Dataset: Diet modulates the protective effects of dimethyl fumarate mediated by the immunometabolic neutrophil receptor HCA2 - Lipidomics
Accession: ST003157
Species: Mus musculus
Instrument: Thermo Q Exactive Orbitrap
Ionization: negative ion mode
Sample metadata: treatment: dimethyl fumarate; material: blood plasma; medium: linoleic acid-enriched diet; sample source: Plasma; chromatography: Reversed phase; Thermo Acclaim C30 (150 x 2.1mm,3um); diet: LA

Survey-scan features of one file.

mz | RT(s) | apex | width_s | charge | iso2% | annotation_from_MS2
852.576 | 536 | 1.9e8 | 15 | 1 | 15 | PC 38:5, C46H82NO8P [M+HCOO]-
792.556 | 536 | 1.6e7 | 15 | 1 | 11 |
698.558 | 536 | 8.5e6 | 15 | 1 | 15 | C40H76NO8-
1660.151 | 536 | 5.9e6 | 15 | 1 | - |
788.524 | 536 | 3.3e6 | 26 | 1 | - | PE 40:7, C45H76NO8P [M-H]-
920.564 | 536 | 3.0e6 | 15 | 1 | - | C48H84NNaO12P-
1702.122 | 536 | 2.3e6 | 11 | 1 | 50 |
866.591 | 536 | 2.1e6 | 15 | 1 | - | C48H85NO10P-
2441.697 | 536 | 1.7e6 | 11 | 1 | - |
1549.122 | 536 | 1.1e6 | 19 | - | - |
1611.134 | 540 | 1.9e7 | 22 | - | - |
1584.120 | 540 | 1.7e7 | 15 | 1 | - |
2341.669 | 540 | 3.4e6 | 18 | 1 | - |
849.612 | 540 | 1.6e6 | 22 | - | - |
1652.115 | 540 | 1.2e6 | 22 | 1 | - |
1534.104 | 540 | 1.1e6 | 15 | 1 | 38 |
802.561 | 543 | 7.4e8 | 18 | 1 | 13 |
742.539 | 543 | 1.1e8 | 18 | 1 | 11 |
1560.121 | 543 | 1.0e8 | 18 | 1 | 49 |
2317.671 | 543 | 1.7e7 | 26 | 1 | 101 |
816.576 | 543 | 7.2e6 | 18 | 1 | 15 | PC 34:2, C42H80NO8P [M+CH3COO]-
870.548 | 543 | 7.0e6 | 26 | 1 | - |
1628.106 | 543 | 4.0e6 | 18 | 1 | 47 |
1617.093 | 543 | 1.8e6 | 14 | 1 | - |
743.488 | 543 | 1.7e6 | 22 | 1 | - | C40H72O10P-
2385.659 | 543 | 1.3e6 | 14 | 1 | - |
1574.137 | 543 | 1.2e6 | 14 | 1 | - |
859.534 | 546 | 3.3e7 | 14 | 1 | 16 | PI 36:3, C45H81O13P [M-H]-
804.521 | 546 | 7.9e6 | 18 | 1 | - |
830.535 | 546 | 7.2e6 | 11 | 1 | - |
798.530 | 546 | 4.0e6 | 18 | 1 | - |
846.586 | 546 | 3.3e6 | 18 | 1 | 15 |
802.499 | 546 | 3.3e6 | 14 | 1 | - |
749.582 | 546 | 3.0e6 | 14 | 1 | - | SM 34:0;O2, C39H81N2O6P [M+HCOO]-
834.629 | 546 | 1.1e6 | 22 | - | - |
1586.134 | 550 | 2.5e7 | 22 | 1 | 50 |
885.550 | 550 | 2.0e7 | 15 | 1 | 17 | PI 38:4, C47H83O13P [M-H]-
909.550 | 550 | 1.6e7 | 11 | 1 | 17 | PI 40:6, C49H83O13P [M-H]-
773.535 | 550 | 6.0e6 | 11 | 1 | - | PG 36:2, C42H79O10P [M-H]-
688.492 | 550 | 3.4e6 | 11 | - | - |
